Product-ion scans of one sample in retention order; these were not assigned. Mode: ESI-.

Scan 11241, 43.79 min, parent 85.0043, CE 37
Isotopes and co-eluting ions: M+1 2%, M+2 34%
strong (>30%): 85.004
medium (5-30%): 57.993 64.252 72.489 75.746
weak (<5%): 52.134 66.771 72.493

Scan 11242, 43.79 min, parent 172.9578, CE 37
strong (>30%): 75.009 154.948
weak (<5%): 172.959

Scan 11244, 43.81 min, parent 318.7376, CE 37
strong (>30%): 318.738
medium (5-30%): 71.201 126.905
weak (<5%): 87.683 95.098 99.331 100.822 237.683

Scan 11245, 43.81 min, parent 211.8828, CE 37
strong (>30%): 126.905
medium (5-30%): 54.099 59.330 152.854 172.784

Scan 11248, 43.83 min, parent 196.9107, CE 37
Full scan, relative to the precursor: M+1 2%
strong (>30%): 126.905
medium (5-30%): 196.911
weak (<5%): 53.916 72.946

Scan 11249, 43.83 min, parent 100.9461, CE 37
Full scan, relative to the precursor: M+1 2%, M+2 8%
strong (>30%): 100.946
medium (5-30%): 53.479 89.323

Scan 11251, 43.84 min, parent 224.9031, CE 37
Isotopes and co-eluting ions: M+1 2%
strong (>30%): 126.905
weak (<5%): 224.904

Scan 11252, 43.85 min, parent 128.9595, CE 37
strong (>30%): 52.077 55.928 62.933 67.074 72.889 77.971 80.991 81.093 85.048 91.975 96.899 100.863 100.876 101.066 103.859 108.077 117.038 127.100

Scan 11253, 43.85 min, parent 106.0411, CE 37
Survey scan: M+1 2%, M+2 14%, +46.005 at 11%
strong (>30%): 106.041
medium (5-30%): 80.441 89.896 102.833 102.980

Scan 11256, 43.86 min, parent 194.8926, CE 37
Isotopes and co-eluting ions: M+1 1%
strong (>30%): 126.905
weak (<5%): 194.893

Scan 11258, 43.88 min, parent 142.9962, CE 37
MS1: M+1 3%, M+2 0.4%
strong (>30%): 75.009
medium (5-30%): 55.020
weak (<5%): 80.010

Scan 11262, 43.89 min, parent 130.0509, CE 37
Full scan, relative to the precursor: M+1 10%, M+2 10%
strong (>30%): 51.290 51.921 52.312 68.486 88.532 99.267 110.480

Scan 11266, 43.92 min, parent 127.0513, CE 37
strong (>30%): 126.905

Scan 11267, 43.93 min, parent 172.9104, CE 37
strong (>30%): 75.009 154.948

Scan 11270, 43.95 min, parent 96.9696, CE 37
strong (>30%): 78.959
medium (5-30%): 60.401 62.442 66.050 70.700 72.123 92.194

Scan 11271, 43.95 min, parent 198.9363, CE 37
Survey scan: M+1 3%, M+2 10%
strong (>30%): 67.044 81.093 98.957 114.952 142.946 144.037 152.929

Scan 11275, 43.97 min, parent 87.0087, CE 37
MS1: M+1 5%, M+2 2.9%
strong (>30%): 54.279 64.068 66.186 75.113 81.121 87.009

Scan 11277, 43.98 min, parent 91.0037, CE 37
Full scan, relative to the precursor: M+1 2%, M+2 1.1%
strong (>30%): 70.948
medium (5-30%): 51.147 54.118 60.821 66.857

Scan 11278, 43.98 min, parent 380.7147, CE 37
strong (>30%): 126.905
medium (5-30%): 380.716
weak (<5%): 72.566 122.520

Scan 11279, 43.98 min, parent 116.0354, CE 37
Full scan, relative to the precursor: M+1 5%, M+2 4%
strong (>30%): 52.871 56.541 67.438 89.015

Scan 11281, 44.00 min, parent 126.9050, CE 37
strong (>30%): 126.905

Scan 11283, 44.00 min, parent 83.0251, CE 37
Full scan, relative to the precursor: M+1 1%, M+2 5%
strong (>30%): 83.025
medium (5-30%): 53.187 71.328 74.816

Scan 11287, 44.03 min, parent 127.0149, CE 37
strong (>30%): 126.905

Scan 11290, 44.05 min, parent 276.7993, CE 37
strong (>30%): 126.905 276.799

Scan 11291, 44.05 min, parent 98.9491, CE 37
strong (>30%): 98.949
weak (<5%): 66.591 70.936 79.767 80.886 82.425

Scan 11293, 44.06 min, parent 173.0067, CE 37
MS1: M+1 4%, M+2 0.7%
strong (>30%): 75.009 154.947

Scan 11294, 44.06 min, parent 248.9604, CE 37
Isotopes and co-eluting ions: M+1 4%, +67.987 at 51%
strong (>30%): 112.986
medium (5-30%): 128.150 145.191 172.195 204.154 225.921

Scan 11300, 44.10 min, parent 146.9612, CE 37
strong (>30%): 51.550 61.760 66.357 87.804 116.882

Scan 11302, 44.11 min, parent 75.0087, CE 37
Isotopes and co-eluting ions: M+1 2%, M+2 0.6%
strong (>30%): 75.009
medium (5-30%): 72.993

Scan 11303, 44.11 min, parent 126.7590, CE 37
strong (>30%): 126.905
weak (<5%): 127.049

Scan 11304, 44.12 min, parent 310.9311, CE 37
strong (>30%): 174.956
medium (5-30%): 67.151 72.339 83.940 146.961

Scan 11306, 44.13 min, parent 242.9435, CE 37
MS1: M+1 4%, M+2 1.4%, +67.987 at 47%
strong (>30%): 146.961 174.956
medium (5-30%): 107.079 118.967 139.822 183.990

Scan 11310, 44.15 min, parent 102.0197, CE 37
strong (>30%): 65.063 70.574 72.294 74.405 96.310

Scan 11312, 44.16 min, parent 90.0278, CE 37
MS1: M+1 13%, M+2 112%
strong (>30%): 50.178 57.015 67.815 70.985 76.591 78.251 90.028

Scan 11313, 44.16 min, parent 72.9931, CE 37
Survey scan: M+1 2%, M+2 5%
strong (>30%): 72.993

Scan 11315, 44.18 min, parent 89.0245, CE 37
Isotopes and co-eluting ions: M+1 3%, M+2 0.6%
strong (>30%): 89.024
weak (<5%): 50.909 58.422 71.014 73.439

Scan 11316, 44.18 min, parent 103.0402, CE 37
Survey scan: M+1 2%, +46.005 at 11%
strong (>30%): 52.123 57.034 59.467 71.210 71.214 97.389

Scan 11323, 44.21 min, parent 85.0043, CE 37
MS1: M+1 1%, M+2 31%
strong (>30%): 85.004
medium (5-30%): 57.993 70.852 71.205

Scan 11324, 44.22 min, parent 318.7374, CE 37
strong (>30%): 318.738
medium (5-30%): 126.905 189.198
weak (<5%): 176.049

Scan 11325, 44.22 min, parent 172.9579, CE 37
strong (>30%): 75.009 154.948
weak (<5%): 172.958

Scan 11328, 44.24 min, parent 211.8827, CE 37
strong (>30%): 126.905
medium (5-30%): 135.421

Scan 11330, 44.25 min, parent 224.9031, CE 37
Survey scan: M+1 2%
strong (>30%): 126.905
weak (<5%): 224.903

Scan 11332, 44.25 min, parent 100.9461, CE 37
strong (>30%): 100.946
medium (5-30%): 51.148 56.973 74.230 81.763

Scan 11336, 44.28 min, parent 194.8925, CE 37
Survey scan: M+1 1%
strong (>30%): 126.905

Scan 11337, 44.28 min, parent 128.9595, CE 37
strong (>30%): 55.356 57.548 62.508 69.434 76.026 88.164 107.898 115.029

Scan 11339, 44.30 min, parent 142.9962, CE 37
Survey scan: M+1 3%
strong (>30%): 75.009
medium (5-30%): 116.065 140.930

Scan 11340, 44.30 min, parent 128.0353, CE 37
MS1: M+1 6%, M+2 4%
strong (>30%): 128.035
medium (5-30%): 67.406 87.639 94.749

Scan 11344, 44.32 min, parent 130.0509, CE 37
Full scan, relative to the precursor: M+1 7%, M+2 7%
strong (>30%): 84.627 98.865 102.302

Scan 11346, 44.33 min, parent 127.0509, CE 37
strong (>30%): 126.905

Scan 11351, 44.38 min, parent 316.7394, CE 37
strong (>30%): 316.740
medium (5-30%): 112.986 126.905
weak (<5%): 57.059

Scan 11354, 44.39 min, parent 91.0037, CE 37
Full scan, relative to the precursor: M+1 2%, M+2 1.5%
strong (>30%): 53.641 61.384 67.318 75.797

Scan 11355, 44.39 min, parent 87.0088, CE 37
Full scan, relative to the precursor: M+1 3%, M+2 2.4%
strong (>30%): 50.037 53.076 54.221 57.217 71.461 77.314

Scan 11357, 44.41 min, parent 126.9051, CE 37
strong (>30%): 126.905

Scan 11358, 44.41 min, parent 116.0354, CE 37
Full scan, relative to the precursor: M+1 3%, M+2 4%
strong (>30%): 70.944 70.948
medium (5-30%): 116.035

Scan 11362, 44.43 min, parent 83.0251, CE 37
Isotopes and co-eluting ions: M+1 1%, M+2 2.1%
strong (>30%): 83.025
medium (5-30%): 53.217 55.802 59.432 75.678

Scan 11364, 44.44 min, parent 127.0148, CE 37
strong (>30%): 126.905

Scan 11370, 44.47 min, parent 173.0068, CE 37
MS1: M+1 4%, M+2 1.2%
strong (>30%): 75.009 154.948

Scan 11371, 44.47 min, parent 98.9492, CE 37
strong (>30%): 98.949
weak (<5%): 59.863 77.869 82.954 86.512

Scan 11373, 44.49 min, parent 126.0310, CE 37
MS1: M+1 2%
strong (>30%): 70.854 73.933 77.465 79.825 110.542

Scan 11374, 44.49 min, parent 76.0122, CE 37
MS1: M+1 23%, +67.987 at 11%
strong (>30%): 71.634 76.012

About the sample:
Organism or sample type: Mus musculus
Instrument: Thermo Q Exactive Plus Orbitrap
Sample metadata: treatment: 5 mM glutamine resupply after glutamine-free medium; time: 60 min after glutamine; material: primary hepatocytes; genotype: GLS2 knockout; chromatography: Other; HILICpak VT50 2D column (150 mm x 2.0 mm, 5 µm particle size, Shodex, Japan)
Title: GLS2KO vs WT mouse hepatocytes
